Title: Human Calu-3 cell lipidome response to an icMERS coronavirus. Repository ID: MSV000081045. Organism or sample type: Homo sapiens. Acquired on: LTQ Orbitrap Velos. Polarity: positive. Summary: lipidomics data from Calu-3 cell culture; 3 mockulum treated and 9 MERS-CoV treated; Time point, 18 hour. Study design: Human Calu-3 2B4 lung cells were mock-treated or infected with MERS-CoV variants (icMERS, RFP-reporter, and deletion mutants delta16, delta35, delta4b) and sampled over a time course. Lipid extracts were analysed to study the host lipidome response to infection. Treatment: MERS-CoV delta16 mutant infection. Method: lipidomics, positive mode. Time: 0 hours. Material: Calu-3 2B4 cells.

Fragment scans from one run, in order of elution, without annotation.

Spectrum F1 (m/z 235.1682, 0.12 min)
m/e & INTENSITY \\
52.982 & 12 \\
95.042 & 23 \\
112.871 & 18 \\
121.038 & 18 \\
123.001 & 14 \\
125.004 & 13 \\
128.874 & 17 \\
134.934 & 16 \\
137.043 & 22 \\
151.031 & 11 \\
165.097 & 12 \\
170.891 & 26 \\
175.105 & 25 \\
177.142 & 12 \\
179.098 & 60 \\
189.105 & 20 \\
190.038 & 12 \\
192.891 & 35 \\
193.913 & 22 \\
206.939 & 35 \\
217.188 & 100 \\
218.259 & 20 \\

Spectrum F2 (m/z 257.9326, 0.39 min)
m/e & INTENSITY \\
89.907 & 7 \\
115.028 & 11 \\
120.918 & 11 \\
129.077 & 11 \\
137.076 & 6 \\
141.117 & 5 \\
145.052 & 17 \\
181.120 & 19 \\
187.093 & 9 \\
198.204 & 43 \\
205.220 & 7 \\
211.172 & 22 \\
215.847 & 14 \\
216.922 & 29 \\
222.220 & 17 \\
223.098 & 8 \\
227.129 & 7 \\
231.999 & 7 \\
239.082 & 33 \\
240.161 & 100 \\
241.207 & 94 \\

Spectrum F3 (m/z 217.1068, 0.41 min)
m/e & INTENSITY \\
88.914 & 6 \\
109.091 & 12 \\
111.079 & 17 \\
114.016 & 11 \\
115.026 & 3 \\
129.007 & 21 \\
130.017 & 11 \\
141.065 & 3 \\
146.907 & 12 \\
155.037 & 90 \\
157.197 & 17 \\
158.100 & 18 \\
159.090 & 9 \\
161.072 & 19 \\
162.951 & 3 \\
171.061 & 10 \\
173.107 & 87 \\
174.054 & 7 \\
174.905 & 4 \\
175.985 & 28 \\
199.163 & 100 \\
200.114 & 3 \\

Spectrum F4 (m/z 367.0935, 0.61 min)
m/e & INTENSITY \\
95.074 & 10 \\
128.866 & 4 \\
159.111 & 5 \\
193.224 & 6 \\
207.103 & 10 \\
223.032 & 4 \\
233.177 & 6 \\
293.065 & 4 \\
297.234 & 4 \\
304.303 & 5 \\
308.225 & 11 \\
309.127 & 100 \\
313.763 & 15 \\
323.195 & 7 \\
324.789 & 5 \\
330.985 & 4 \\
332.281 & 8 \\
339.986 & 49 \\
342.060 & 5 \\
348.254 & 9 \\
349.138 & 44 \\
350.268 & 11 \\

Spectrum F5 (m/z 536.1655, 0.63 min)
m/e & INTENSITY \\
92.860 & 5 \\
128.954 & 10 \\
147.066 & 17 \\
149.045 & 41 \\
167.054 & 8 \\
188.973 & 6 \\
221.085 & 9 \\
223.062 & 11 \\
263.283 & 5 \\
266.037 & 5 \\
281.051 & 100 \\
299.062 & 71 \\
326.965 & 10 \\
341.017 & 11 \\
344.974 & 8 \\
359.029 & 12 \\
364.870 & 5 \\
409.969 & 5 \\
415.036 & 46 \\
432.066 & 5 \\
474.907 & 5 \\

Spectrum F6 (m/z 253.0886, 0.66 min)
m/e & INTENSITY \\
59.057 & 5 \\
95.108 & 5 \\
97.102 & 7 \\
99.112 & 6 \\
125.123 & 9 \\
129.038 & 8 \\
141.089 & 10 \\
147.168 & 5 \\
175.041 & 10 \\
176.985 & 12 \\
191.922 & 4 \\
193.155 & 13 \\
195.078 & 33 \\
197.244 & 10 \\
207.162 & 16 \\
207.869 & 5 \\
209.137 & 15 \\
211.001 & 21 \\
217.121 & 24 \\
230.168 & 6 \\
235.069 & 100 \\
236.121 & 17 \\

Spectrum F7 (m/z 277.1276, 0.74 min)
m/e & INTENSITY \\
89.070 & 11 \\
120.962 & 13 \\
135.128 & 8 \\
137.024 & 30 \\
141.116 & 12 \\
145.050 & 9 \\
147.105 & 11 \\
151.040 & 10 \\
161.104 & 9 \\
165.119 & 23 \\
177.127 & 16 \\
179.139 & 10 \\
191.117 & 14 \\
195.193 & 13 \\
203.129 & 58 \\
215.115 & 8 \\
221.215 & 18 \\
231.148 & 23 \\
232.954 & 29 \\
241.159 & 23 \\
259.235 & 100 \\
260.125 & 23 \\

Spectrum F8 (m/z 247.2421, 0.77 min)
m/e & INTENSITY \\
83.119 & 11 \\
95.047 & 31 \\
123.021 & 10 \\
124.036 & 69 \\
128.958 & 13 \\
133.107 & 14 \\
135.085 & 61 \\
136.982 & 22 \\
147.117 & 11 \\
149.049 & 58 \\
151.144 & 35 \\
163.208 & 44 \\
165.099 & 10 \\
177.187 & 22 \\
189.921 & 15 \\
191.195 & 24 \\
203.135 & 24 \\
205.108 & 14 \\
217.107 & 10 \\
219.202 & 38 \\
229.114 & 100 \\
230.269 & 23 \\

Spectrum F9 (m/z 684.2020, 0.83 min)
m/e & INTENSITY \\
266.988 & 5 \\
281.062 & 10 \\
295.273 & 11 \\
340.964 & 21 \\
352.225 & 4 \\
355.138 & 30 \\
383.402 & 8 \\
424.107 & 4 \\
429.173 & 100 \\
430.339 & 5 \\
489.252 & 4 \\
496.059 & 6 \\
573.033 & 7 \\
574.305 & 6 \\
587.125 & 5 \\
589.823 & 7 \\
596.985 & 9 \\
625.922 & 5 \\
638.395 & 4 \\
641.003 & 7 \\
665.954 & 7 \\
667.692 & 4 \\

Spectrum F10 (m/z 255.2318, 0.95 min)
m/e & INTENSITY \\
57.019 & 3 \\
66.952 & 5 \\
85.045 & 4 \\
97.115 & 6 \\
109.064 & 6 \\
115.123 & 5 \\
135.071 & 7 \\
138.955 & 5 \\
141.068 & 5 \\
143.131 & 5 \\
149.076 & 9 \\
155.040 & 9 \\
162.997 & 8 \\
171.197 & 4 \\
195.125 & 24 \\
196.046 & 7 \\
197.080 & 3 \\
209.148 & 16 \\
213.112 & 6 \\
219.196 & 39 \\
237.150 & 100 \\
238.247 & 21 \\

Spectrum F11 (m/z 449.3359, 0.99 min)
m/e & INTENSITY \\
142.108 & 8 \\
291.174 & 19 \\
328.981 & 16 \\
332.253 & 12 \\
337.338 & 9 \\
363.085 & 9 \\
365.236 & 9 \\
366.871 & 17 \\
386.717 & 8 \\
389.059 & 22 \\
393.278 & 15 \\
404.723 & 14 \\
407.206 & 21 \\
407.994 & 9 \\
423.139 & 14 \\
427.244 & 10 \\
428.933 & 17 \\
430.723 & 60 \\
431.401 & 100 \\
432.465 & 9 \\
433.264 & 41 \\
439.873 & 23 \\

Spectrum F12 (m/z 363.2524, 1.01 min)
m/e & INTENSITY \\
99.100 & 34 \\
149.065 & 21 \\
223.225 & 10 \\
247.154 & 43 \\
260.017 & 6 \\
264.958 & 9 \\
275.960 & 5 \\
278.934 & 4 \\
281.080 & 6 \\
285.289 & 14 \\
301.014 & 21 \\
303.070 & 18 \\
305.370 & 15 \\
307.087 & 10 \\
313.104 & 4 \\
319.010 & 13 \\
319.947 & 8 \\
321.939 & 6 \\
325.994 & 7 \\
332.089 & 8 \\
345.142 & 100 \\
346.176 & 19 \\

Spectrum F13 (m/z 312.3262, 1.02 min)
m/e & INTENSITY \\
137.162 & 40 \\
139.099 & 24 \\
151.074 & 21 \\
155.994 & 29 \\
166.066 & 23 \\
169.028 & 22 \\
177.000 & 18 \\
183.177 & 52 \\
184.971 & 20 \\
208.125 & 58 \\
235.238 & 25 \\
238.166 & 55 \\
241.280 & 26 \\
253.183 & 53 \\
266.318 & 18 \\
267.216 & 39 \\
270.304 & 60 \\
271.238 & 98 \\
272.146 & 71 \\
277.240 & 28 \\
295.327 & 100 \\
298.232 & 49 \\

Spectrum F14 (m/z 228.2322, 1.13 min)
m/e & INTENSITY \\
71.093 & 5 \\
94.938 & 5 \\
102.093 & 24 \\
116.083 & 3 \\
128.129 & 8 \\
130.146 & 6 \\
149.055 & 10 \\
158.115 & 10 \\
164.996 & 20 \\
168.067 & 10 \\
168.957 & 17 \\
175.114 & 6 \\
186.120 & 20 \\
187.079 & 10 \\
192.083 & 18 \\
193.135 & 8 \\
196.094 & 20 \\
200.067 & 6 \\
210.146 & 27 \\
211.149 & 100 \\

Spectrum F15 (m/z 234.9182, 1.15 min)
m/e & INTENSITY \\
57.027 & 9 \\
69.051 & 14 \\
83.047 & 3 \\
92.935 & 3 \\
97.088 & 8 \\
104.966 & 5 \\
119.055 & 9 \\
128.946 & 44 \\
147.032 & 3 \\
149.176 & 3 \\
153.173 & 4 \\
167.159 & 4 \\
174.089 & 7 \\
179.150 & 26 \\
188.164 & 3 \\
189.121 & 7 \\
192.906 & 23 \\
199.092 & 12 \\
208.012 & 5 \\
216.075 & 5 \\
217.171 & 100 \\

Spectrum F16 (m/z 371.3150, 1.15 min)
m/e & INTENSITY \\
110.948 & 10 \\
128.855 & 39 \\
131.127 & 8 \\
132.998 & 9 \\
147.064 & 34 \\
194.936 & 9 \\
221.025 & 17 \\
239.234 & 12 \\
241.214 & 18 \\
259.093 & 100 \\
283.115 & 12 \\
313.826 & 8 \\
325.283 & 12 \\
326.914 & 14 \\
327.985 & 15 \\
329.042 & 9 \\
343.734 & 12 \\
344.773 & 8 \\
353.362 & 42 \\
354.362 & 13 \\
355.128 & 28 \\
362.340 & 12 \\

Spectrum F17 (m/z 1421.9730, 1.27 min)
m/e & INTENSITY \\
1306.674 & 27 \\
1404.281 & 100 \\

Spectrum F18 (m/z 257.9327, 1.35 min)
m/e & INTENSITY \\
72.072 & 12 \\
104.104 & 18 \\
121.129 & 9 \\
124.102 & 20 \\
132.081 & 4 \\
141.132 & 21 \\
147.131 & 36 \\
148.130 & 17 \\
156.959 & 10 \\
183.139 & 18 \\
199.026 & 24 \\
200.129 & 15 \\
201.092 & 21 \\
215.067 & 6 \\
217.042 & 41 \\
223.232 & 18 \\
234.934 & 16 \\
240.152 & 89 \\
241.220 & 100 \\

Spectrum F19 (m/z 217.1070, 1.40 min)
m/e & INTENSITY \\
83.111 & 4 \\
95.062 & 3 \\
101.066 & 6 \\
103.003 & 3 \\
109.110 & 4 \\
111.082 & 22 \\
117.079 & 4 \\
121.092 & 3 \\
129.017 & 4 \\
133.018 & 5 \\
147.169 & 3 \\
155.064 & 100 \\
155.937 & 5 \\
156.824 & 20 \\
157.981 & 25 \\
161.114 & 7 \\
173.085 & 97 \\
174.054 & 5 \\
176.132 & 36 \\
176.939 & 4 \\
199.064 & 78 \\
200.236 & 10 \\

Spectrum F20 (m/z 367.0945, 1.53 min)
m/e & INTENSITY \\
165.121 & 3 \\
182.967 & 4 \\
193.083 & 4 \\
211.091 & 5 \\
220.176 & 5 \\
231.272 & 3 \\
233.174 & 4 \\
293.359 & 3 \\
295.349 & 3 \\
299.268 & 4 \\
303.933 & 6 \\
305.212 & 5 \\
307.121 & 3 \\
308.970 & 100 \\
321.374 & 8 \\
322.925 & 6 \\
326.207 & 7 \\
331.242 & 3 \\
339.345 & 6 \\
340.129 & 24 \\
349.316 & 27 \\
350.047 & 7 \\

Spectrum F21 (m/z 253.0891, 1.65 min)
m/e & INTENSITY \\
95.125 & 3 \\
99.089 & 5 \\
109.057 & 7 \\
137.018 & 4 \\
139.049 & 5 \\
151.089 & 11 \\
152.095 & 5 \\
169.028 & 15 \\
174.998 & 13 \\
189.156 & 8 \\
192.917 & 18 \\
194.124 & 6 \\
195.069 & 28 \\
207.167 & 22 \\
209.074 & 6 \\
210.009 & 6 \\
211.037 & 29 \\
211.861 & 4 \\
217.215 & 29 \\
218.244 & 7 \\
225.194 & 11 \\
235.202 & 100 \\

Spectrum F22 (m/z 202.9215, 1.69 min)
m/e & INTENSITY \\
73.045 & 3 \\
87.996 & 7 \\
98.089 & 6 \\
102.088 & 9 \\
111.144 & 10 \\
116.035 & 15 \\
142.168 & 33 \\
143.025 & 10 \\
146.971 & 20 \\
153.930 & 11 \\
157.072 & 31 \\
160.979 & 13 \\
161.962 & 100 \\
183.926 & 9 \\
185.154 & 50 \\

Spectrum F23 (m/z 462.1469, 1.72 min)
m/e & INTENSITY \\
142.112 & 3 \\
161.095 & 2 \\
277.257 & 4 \\
322.294 & 4 \\
328.938 & 4 \\
341.107 & 4 \\
375.439 & 7 \\
377.046 & 5 \\
380.083 & 3 \\
383.369 & 5 \\
386.927 & 3 \\
393.427 & 5 \\
399.473 & 4 \\
402.027 & 7 \\
406.329 & 4 \\
419.084 & 6 \\
421.134 & 11 \\
436.957 & 4 \\
444.313 & 22 \\
445.207 & 100 \\
446.797 & 3 \\
453.128 & 4 \\

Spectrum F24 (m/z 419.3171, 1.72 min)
m/e & INTENSITY \\
85.022 & 42 \\
126.993 & 64 \\
137.123 & 9 \\
145.983 & 12 \\
149.037 & 28 \\
275.066 & 92 \\
290.220 & 12 \\
290.990 & 13 \\
293.264 & 100 \\
297.269 & 14 \\
304.904 & 15 \\
313.168 & 14 \\
318.365 & 12 \\
334.037 & 20 \\
343.395 & 9 \\
360.977 & 14 \\
375.281 & 41 \\
378.823 & 18 \\
384.202 & 12 \\
392.943 & 14 \\
400.958 & 75 \\
402.159 & 64 \\

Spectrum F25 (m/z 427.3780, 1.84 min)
m/e & INTENSITY \\
85.106 & 4 \\
110.968 & 15 \\
129.041 & 13 \\
147.106 & 2 \\
185.105 & 22 \\
202.951 & 4 \\
251.202 & 3 \\
269.156 & 100 \\
269.777 & 3 \\
287.170 & 27 \\
292.918 & 2 \\
297.309 & 2 \\
315.314 & 20 \\
344.909 & 7 \\
368.135 & 3 \\
383.886 & 2 \\
398.091 & 2 \\
408.201 & 3 \\
409.099 & 9 \\
410.259 & 6 \\

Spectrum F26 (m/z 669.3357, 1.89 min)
m/e & INTENSITY \\
277.222 & 37 \\
339.987 & 53 \\
426.399 & 4 \\
467.448 & 12 \\
484.556 & 30 \\
555.752 & 8 \\
570.354 & 7 \\
573.036 & 10 \\
583.717 & 4 \\
597.973 & 14 \\
607.163 & 8 \\
609.523 & 10 \\
624.681 & 42 \\
626.847 & 15 \\
644.336 & 35 \\
646.940 & 36 \\
651.221 & 28 \\
652.275 & 100 \\

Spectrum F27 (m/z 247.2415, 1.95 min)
m/e & INTENSITY \\
83.043 & 16 \\
105.061 & 12 \\
107.079 & 24 \\
108.070 & 12 \\
109.109 & 18 \\
121.078 & 54 \\
124.071 & 100 \\
135.018 & 57 \\
137.032 & 18 \\
151.115 & 31 \\
163.182 & 41 \\
173.063 & 13 \\
177.125 & 32 \\
186.953 & 21 \\
191.185 & 14 \\
202.840 & 9 \\
206.182 & 16 \\
206.932 & 14 \\
219.254 & 27 \\
223.943 & 29 \\
229.117 & 93 \\
230.095 & 42 \\

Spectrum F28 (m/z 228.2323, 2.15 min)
m/e & INTENSITY \\
63.027 & 5 \\
102.128 & 4 \\
110.100 & 5 \\
113.929 & 20 \\
119.131 & 11 \\
121.842 & 7 \\
127.100 & 10 \\
128.014 & 8 \\
154.024 & 15 \\
158.106 & 14 \\
164.880 & 12 \\
169.052 & 19 \\
170.103 & 27 \\
171.030 & 5 \\
181.208 & 15 \\
182.210 & 13 \\
186.151 & 31 \\
192.178 & 23 \\
193.198 & 79 \\
202.990 & 6 \\
210.167 & 71 \\
211.106 & 100 \\

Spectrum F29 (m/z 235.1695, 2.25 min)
m/e & INTENSITY \\
113.009 & 5 \\
121.160 & 7 \\
125.096 & 22 \\
128.926 & 19 \\
133.064 & 4 \\
135.084 & 15 \\
143.100 & 5 \\
147.038 & 9 \\
148.917 & 10 \\
163.151 & 6 \\
163.816 & 9 \\
165.168 & 4 \\
175.139 & 17 \\
179.054 & 19 \\
193.103 & 15 \\
203.157 & 2 \\
217.223 & 100 \\
218.130 & 16 \\

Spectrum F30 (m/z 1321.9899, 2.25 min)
m/e & INTENSITY \\
1180.397 & 10 \\
1250.575 & 3 \\
1252.795 & 2 \\
1311.192 & 5 \\
1321.985 & 100 \\

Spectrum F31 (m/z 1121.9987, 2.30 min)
m/e & INTENSITY \\
413.999 & 31 \\
659.192 & 68 \\
893.190 & 15 \\
897.113 & 48 \\
947.924 & 46 \\
964.777 & 38 \\
987.096 & 36 \\
997.334 & 25 \\
1035.647 & 31 \\
1041.618 & 25 \\
1075.513 & 15 \\
1079.423 & 17 \\
1086.019 & 69 \\
1087.029 & 41 \\
1104.571 & 100 \\

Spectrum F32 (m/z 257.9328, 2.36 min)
m/e & INTENSITY \\
139.917 & 7 \\
148.151 & 12 \\
169.190 & 15 \\
169.980 & 8 \\
181.081 & 16 \\
196.125 & 12 \\
200.165 & 7 \\
201.157 & 5 \\
208.180 & 14 \\
210.173 & 30 \\
211.127 & 7 \\
213.260 & 17 \\
216.799 & 50 \\
220.787 & 34 \\
223.000 & 8 \\
225.916 & 4 \\
239.152 & 23 \\
240.165 & 100 \\
241.177 & 86 \\

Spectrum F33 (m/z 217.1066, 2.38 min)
m/e & INTENSITY \\
88.074 & 4 \\
110.919 & 16 \\
117.127 & 3 \\
121.006 & 3 \\
129.081 & 7 \\
134.919 & 8 \\
142.992 & 6 \\
147.077 & 2 \\
155.070 & 72 \\
157.120 & 22 \\
158.014 & 16 \\
161.139 & 3 \\
173.146 & 100 \\
175.157 & 10 \\
176.018 & 60 \\
189.195 & 15 \\
194.128 & 8 \\
199.084 & 56 \\
200.246 & 5 \\

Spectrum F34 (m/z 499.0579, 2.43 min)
m/e & INTENSITY \\
163.103 & 16 \\
282.259 & 27 \\
322.806 & 14 \\
328.308 & 21 \\
365.090 & 28 \\
366.105 & 39 \\
371.208 & 13 \\
384.299 & 34 \\
399.656 & 15 \\
401.325 & 20 \\
413.205 & 13 \\
425.180 & 20 \\
436.146 & 34 \\
439.167 & 37 \\
455.045 & 48 \\
456.038 & 22 \\
457.102 & 16 \\
457.894 & 41 \\
473.147 & 24 \\
480.859 & 100 \\
481.771 & 35 \\
482.426 & 22 \\

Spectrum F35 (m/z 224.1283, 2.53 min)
m/e & INTENSITY \\
60.042 & 10 \\
128.126 & 48 \\
137.841 & 7 \\
139.139 & 5 \\
156.197 & 14 \\
163.878 & 6 \\
165.034 & 58 \\
166.137 & 10 \\
179.085 & 20 \\
182.143 & 23 \\
196.148 & 6 \\
197.068 & 3 \\
206.056 & 100 \\
207.121 & 42 \\
208.943 & 18 \\

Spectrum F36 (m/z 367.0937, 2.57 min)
m/e & INTENSITY \\
115.116 & 3 \\
138.986 & 4 \\
165.948 & 3 \\
181.081 & 3 \\
196.048 & 4 \\
245.109 & 9 \\
251.250 & 4 \\
251.932 & 8 \\
268.943 & 51 \\
269.978 & 14 \\
285.846 & 4 \\
293.284 & 13 \\
297.187 & 10 \\
309.088 & 100 \\
318.162 & 6 \\
321.245 & 6 \\
323.779 & 11 \\
331.291 & 16 \\
340.065 & 49 \\
348.255 & 8 \\
349.273 & 61 \\
350.090 & 6 \\

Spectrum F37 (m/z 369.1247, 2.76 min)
m/e & INTENSITY \\
114.016 & 5 \\
160.033 & 100 \\
160.996 & 66 \\
161.989 & 15 \\
208.081 & 13 \\
209.071 & 18 \\
232.032 & 4 \\
233.060 & 5 \\
335.133 & 2 \\
336.144 & 24 \\
337.141 & 4 \\

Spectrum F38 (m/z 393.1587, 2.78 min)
m/e & INTENSITY \\
154.984 & 16 \\
280.225 & 3 \\
281.225 & 4 \\
290.149 & 4 \\
295.140 & 3 \\
309.294 & 5 \\
313.239 & 4 \\
329.273 & 5 \\
333.373 & 7 \\
337.036 & 100 \\
338.006 & 4 \\
347.346 & 4 \\
348.257 & 6 \\
349.285 & 9 \\
351.232 & 3 \\
357.257 & 14 \\
358.283 & 5 \\
361.327 & 6 \\
365.417 & 4 \\
375.306 & 96 \\
376.313 & 28 \\
385.375 & 4 \\

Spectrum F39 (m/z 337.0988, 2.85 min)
m/e & INTENSITY \\
160.027 & 17 \\
160.961 & 8 \\
161.938 & 54 \\
176.002 & 26 \\
177.054 & 5 \\
178.047 & 7 \\
217.022 & 8 \\
218.039 & 17 \\
218.998 & 100 \\
222.059 & 7 \\
235.121 & 10 \\
257.197 & 2 \\
263.308 & 5 \\
288.163 & 6 \\
291.179 & 7 \\
309.160 & 6 \\
319.176 & 44 \\
320.267 & 5 \\

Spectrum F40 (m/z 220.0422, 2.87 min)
m/e & INTENSITY \\
89.996 & 13 \\
101.122 & 2 \\
174.058 & 3 \\
184.049 & 5 \\
191.196 & 4 \\
201.081 & 3 \\
202.117 & 100 \\

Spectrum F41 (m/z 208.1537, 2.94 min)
m/e & INTENSITY \\
70.040 & 19 \\
88.062 & 26 \\
90.005 & 99 \\
94.026 & 5 \\
96.060 & 13 \\
98.050 & 3 \\
102.029 & 3 \\
114.083 & 5 \\
126.104 & 11 \\
131.092 & 2 \\
132.053 & 13 \\
146.070 & 65 \\
147.067 & 2 \\
150.055 & 100 \\
165.189 & 5 \\
173.172 & 3 \\
176.069 & 71 \\
180.166 & 39 \\
189.143 & 7 \\
190.174 & 18 \\
191.141 & 4 \\

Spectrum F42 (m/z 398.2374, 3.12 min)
m/e & INTENSITY \\
123.054 & 8 \\
132.969 & 17 \\
213.113 & 8 \\
235.210 & 17 \\
257.142 & 31 \\
279.240 & 26 \\
295.181 & 11 \\
301.169 & 13 \\
323.295 & 14 \\
327.234 & 8 \\
329.176 & 12 \\
345.135 & 16 \\
352.265 & 9 \\
354.366 & 25 \\
362.214 & 16 \\
363.174 & 78 \\
376.236 & 26 \\
379.256 & 13 \\
380.280 & 100 \\
381.205 & 59 \\
389.410 & 43 \\
390.299 & 45 \\

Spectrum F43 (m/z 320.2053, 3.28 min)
m/e & INTENSITY \\
112.977 & 30 \\
123.036 & 11 \\
139.085 & 11 \\
169.165 & 10 \\
185.144 & 27 \\
193.071 & 10 \\
219.153 & 13 \\
231.150 & 17 \\
233.162 & 20 \\
235.224 & 17 \\
238.118 & 29 \\
239.070 & 60 \\
244.173 & 18 \\
245.114 & 9 \\
261.040 & 10 \\
262.185 & 22 \\
285.191 & 36 \\
288.218 & 44 \\
289.249 & 16 \\
301.139 & 10 \\
302.249 & 61 \\
303.175 & 100 \\

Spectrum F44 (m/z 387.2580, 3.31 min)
m/e & INTENSITY \\
123.042 & 42 \\
125.021 & 4 \\
137.057 & 32 \\
138.065 & 8 \\
139.073 & 11 \\
165.052 & 4 \\
179.104 & 6 \\
181.084 & 90 \\
183.063 & 53 \\
195.099 & 100 \\
197.079 & 17 \\
197.115 & 14 \\
237.110 & 4 \\
237.147 & 4 \\
239.126 & 38 \\
253.141 & 25 \\
255.120 & 72 \\
255.157 & 20 \\
295.152 & 4 \\
313.162 & 61 \\
327.214 & 8 \\
357.153 & 3 \\

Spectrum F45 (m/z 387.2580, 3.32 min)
m/e & INTENSITY \\
122.959 & 13 \\
136.973 & 18 \\
138.997 & 3 \\
179.046 & 2 \\
181.041 & 35 \\
183.000 & 18 \\
195.053 & 58 \\
197.034 & 12 \\
237.112 & 5 \\
239.098 & 10 \\
253.127 & 37 \\
255.114 & 57 \\
269.165 & 3 \\
271.129 & 4 \\
295.110 & 5 \\
297.127 & 3 \\
305.035 & 3 \\
309.263 & 3 \\
313.180 & 100 \\
327.241 & 16 \\
355.256 & 2 \\
369.247 & 3 \\

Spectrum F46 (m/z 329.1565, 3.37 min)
m/e & INTENSITY \\
95.013 & 3 \\
123.021 & 16 \\
124.858 & 3 \\
136.948 & 29 \\
137.934 & 6 \\
139.008 & 6 \\
176.025 & 7 \\
179.099 & 3 \\
181.031 & 28 \\
182.939 & 28 \\
194.994 & 27 \\
197.036 & 51 \\
237.129 & 4 \\
239.015 & 8 \\
251.018 & 5 \\
252.928 & 11 \\
255.087 & 100 \\
269.104 & 12 \\
271.166 & 3 \\
297.151 & 3 \\
311.199 & 6 \\
312.222 & 4 \\

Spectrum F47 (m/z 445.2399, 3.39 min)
m/e & INTENSITY \\
123.008 & 5 \\
137.002 & 13 \\
181.013 & 31 \\
183.044 & 6 \\
195.022 & 82 \\
197.065 & 7 \\
237.111 & 10 \\
239.128 & 14 \\
253.094 & 54 \\
255.153 & 11 \\
271.092 & 7 \\
297.142 & 11 \\
307.142 & 5 \\
311.178 & 47 \\
313.202 & 20 \\
329.107 & 8 \\
371.174 & 100 \\
385.230 & 14 \\
427.376 & 10 \\
428.242 & 5 \\
429.075 & 63 \\
436.663 & 9 \\

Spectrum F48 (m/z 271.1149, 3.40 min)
m/e & INTENSITY \\
97.130 & 2 \\
113.013 & 8 \\
123.002 & 12 \\
125.045 & 8 \\
128.967 & 2 \\
137.006 & 24 \\
138.131 & 3 \\
139.021 & 19 \\
140.137 & 4 \\
155.110 & 3 \\
171.120 & 6 \\
181.142 & 8 \\
183.116 & 7 \\
197.075 & 100 \\
211.181 & 4 \\
213.205 & 3 \\
225.136 & 7 \\
235.149 & 3 \\
239.176 & 9 \\
243.132 & 2 \\
253.218 & 16 \\
254.185 & 14 \\

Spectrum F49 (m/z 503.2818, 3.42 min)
m/e & INTENSITY \\
171.068 & 14 \\
180.982 & 35 \\
195.032 & 56 \\
239.124 & 36 \\
251.171 & 9 \\
253.166 & 75 \\
255.144 & 9 \\
297.137 & 24 \\
311.145 & 64 \\
325.220 & 11 \\
355.377 & 10 \\
365.363 & 9 \\
369.319 & 49 \\
371.251 & 11 \\
383.211 & 12 \\
429.337 & 100 \\
441.136 & 13 \\
445.229 & 11 \\
447.523 & 10 \\
459.115 & 18 \\
486.237 & 23 \\
494.948 & 36 \\

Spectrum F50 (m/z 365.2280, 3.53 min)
m/e & INTENSITY \\
96.918 & 13 \\
120.988 & 20 \\
184.953 & 15 \\
190.891 & 12 \\
193.960 & 23 \\
204.065 & 10 \\
226.089 & 59 \\
236.028 & 10 \\
237.149 & 16 \\
238.293 & 10 \\
243.227 & 11 \\
262.109 & 13 \\
266.046 & 13 \\
302.316 & 20 \\
304.926 & 17 \\
307.297 & 14 \\
308.331 & 18 \\
319.271 & 18 \\
329.108 & 17 \\
333.143 & 54 \\
347.130 & 100 \\
348.078 & 14 \\

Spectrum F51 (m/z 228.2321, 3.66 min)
m/e & INTENSITY \\
71.100 & 5 \\
95.085 & 12 \\
99.015 & 13 \\
112.089 & 17 \\
112.975 & 7 \\
116.128 & 31 \\
130.091 & 13 \\
138.093 & 20 \\
140.095 & 23 \\
141.116 & 12 \\
155.201 & 22 \\
164.091 & 8 \\
165.013 & 35 \\
166.011 & 22 \\
169.100 & 12 \\
170.186 & 28 \\
171.182 & 13 \\
192.164 & 17 \\
193.204 & 23 \\
196.194 & 12 \\
210.231 & 90 \\
211.168 & 100 \\

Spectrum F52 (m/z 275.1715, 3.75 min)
m/e & INTENSITY \\
59.031 & 37 \\
89.108 & 8 \\
115.129 & 17 \\
126.072 & 27 \\
140.039 & 19 \\
145.016 & 10 \\
146.039 & 10 \\
159.094 & 24 \\
161.982 & 10 \\
163.113 & 12 \\
199.234 & 16 \\
201.130 & 11 \\
215.115 & 11 \\
216.175 & 26 \\
217.185 & 20 \\
225.135 & 10 \\
228.201 & 38 \\
233.240 & 20 \\
243.213 & 15 \\
244.199 & 9 \\
257.143 & 100 \\
258.142 & 44 \\

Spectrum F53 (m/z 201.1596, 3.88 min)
m/e & INTENSITY \\
56.022 & 3 \\
58.033 & 9 \\
74.018 & 100 \\
100.006 & 4 \\
101.958 & 15 \\
112.013 & 4 \\
123.020 & 15 \\
138.055 & 64 \\
145.022 & 8 \\
152.921 & 3 \\
155.147 & 4 \\
156.061 & 42 \\
168.056 & 28 \\
171.025 & 16 \\
173.146 & 13 \\
182.094 & 5 \\
183.052 & 19 \\
184.058 & 14 \\

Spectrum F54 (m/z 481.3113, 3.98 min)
m/e & INTENSITY \\
99.044 & 90 \\
99.853 & 62 \\
100.112 & 94 \\
123.081 & 100 \\
133.086 & 96 \\
135.085 & 67 \\
190.169 & 57 \\
216.012 & 70 \\
277.297 & 71 \\
294.117 & 71 \\
451.997 & 81 \\

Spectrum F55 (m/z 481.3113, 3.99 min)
m/e & INTENSITY \\
123.086 & 9 \\
157.130 & 27 \\
181.176 & 8 \\
215.051 & 18 \\
295.246 & 11 \\
307.289 & 9 \\
316.364 & 9 \\
350.170 & 13 \\
353.108 & 7 \\
369.246 & 45 \\
387.222 & 53 \\
396.197 & 7 \\
397.224 & 8 \\
405.272 & 100 \\
421.225 & 14 \\
423.385 & 49 \\
458.973 & 12 \\
463.257 & 29 \\
464.302 & 39 \\
464.930 & 20 \\
472.791 & 76 \\
473.413 & 29 \\

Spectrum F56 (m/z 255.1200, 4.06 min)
m/e & INTENSITY \\
122.995 & 53 \\
136.984 & 32 \\
137.980 & 8 \\
139.097 & 2 \\
140.138 & 15 \\
153.132 & 2 \\
167.212 & 3 \\
181.076 & 100 \\
195.126 & 48 \\
197.125 & 13 \\
199.177 & 9 \\
208.153 & 3 \\
209.171 & 6 \\
219.247 & 7 \\
222.180 & 2 \\
223.111 & 3 \\
236.208 & 22 \\
237.185 & 49 \\
238.156 & 5 \\

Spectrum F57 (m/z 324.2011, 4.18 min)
m/e & INTENSITY \\
114.057 & 18 \\
140.143 & 100 \\
143.089 & 21 \\
159.996 & 19 \\
217.027 & 20 \\
249.195 & 58 \\
267.119 & 29 \\
270.274 & 20 \\
277.190 & 29 \\
306.171 & 24 \\
306.255 & 25 \\
306.958 & 20 \\

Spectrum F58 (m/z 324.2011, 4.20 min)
m/e & INTENSITY \\
140.020 & 20 \\
141.077 & 13 \\
169.131 & 8 \\
180.943 & 16 \\
193.085 & 32 \\
208.114 & 8 \\
222.130 & 9 \\
240.212 & 16 \\
250.142 & 10 \\
251.172 & 22 \\
253.281 & 9 \\
265.137 & 16 \\
266.142 & 28 \\
267.180 & 28 \\
277.326 & 10 \\
278.341 & 15 \\
289.119 & 60 \\
292.209 & 12 \\
293.179 & 12 \\
305.244 & 13 \\
306.160 & 100 \\
307.166 & 69 \\

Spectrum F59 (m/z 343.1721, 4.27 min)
m/e & INTENSITY \\
123.029 & 18 \\
137.016 & 12 \\
137.994 & 4 \\
155.141 & 3 \\
181.036 & 15 \\
183.044 & 13 \\
195.092 & 22 \\
197.067 & 18 \\
210.989 & 24 \\
213.038 & 3 \\
237.111 & 3 \\
239.210 & 3 \\
243.131 & 5 \\
251.188 & 3 \\
253.185 & 4 \\
255.088 & 100 \\
269.195 & 26 \\
283.163 & 6 \\
296.225 & 4 \\
311.292 & 3 \\
325.354 & 12 \\
326.243 & 4 \\

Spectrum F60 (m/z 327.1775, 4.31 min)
m/e & INTENSITY \\
123.002 & 20 \\
133.040 & 17 \\
137.059 & 14 \\
177.038 & 10 \\
179.053 & 11 \\
181.085 & 29 \\
183.038 & 11 \\
195.034 & 65 \\
197.002 & 26 \\
209.087 & 16 \\
211.105 & 18 \\
235.189 & 10 \\
239.107 & 22 \\
251.018 & 66 \\
253.051 & 100 \\
255.145 & 10 \\
267.110 & 92 \\
269.213 & 23 \\
283.224 & 12 \\
295.143 & 13 \\
309.147 & 74 \\
310.247 & 32 \\

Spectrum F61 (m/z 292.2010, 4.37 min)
m/e & INTENSITY \\
95.097 & 3 \\
97.012 & 3 \\
101.000 & 3 \\
115.020 & 4 \\
140.116 & 3 \\
143.021 & 65 \\
149.089 & 3 \\
169.091 & 3 \\
181.175 & 4 \\
190.992 & 4 \\
209.029 & 100 \\
210.072 & 3 \\
218.030 & 16 \\
219.089 & 4 \\
229.163 & 3 \\
232.291 & 4 \\
247.264 & 4 \\
250.219 & 6 \\
257.144 & 4 \\
263.059 & 4 \\
274.238 & 57 \\
275.122 & 43 \\

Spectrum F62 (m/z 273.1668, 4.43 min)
m/e & INTENSITY \\
74.046 & 3 \\
90.096 & 3 \\
113.091 & 4 \\
139.087 & 4 \\
140.153 & 6 \\
155.141 & 3 \\
161.082 & 3 \\
169.184 & 3 \\
171.136 & 10 \\
173.184 & 3 \\
183.140 & 4 \\
198.240 & 3 \\
213.180 & 6 \\
215.117 & 4 \\
227.237 & 5 \\
231.071 & 3 \\
237.201 & 7 \\
241.117 & 4 \\
243.243 & 3 \\
245.279 & 5 \\
255.181 & 29 \\
256.164 & 100 \\

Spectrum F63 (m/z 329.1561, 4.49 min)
m/e & INTENSITY \\
94.972 & 3 \\
122.972 & 12 \\
136.988 & 21 \\
138.038 & 5 \\
139.015 & 7 \\
165.090 & 2 \\
181.079 & 17 \\
183.032 & 28 \\
195.060 & 11 \\
197.083 & 49 \\
211.121 & 5 \\
213.118 & 2 \\
237.217 & 4 \\
239.080 & 6 \\
251.076 & 4 \\
253.082 & 7 \\
255.152 & 100 \\
269.146 & 15 \\
311.233 & 8 \\
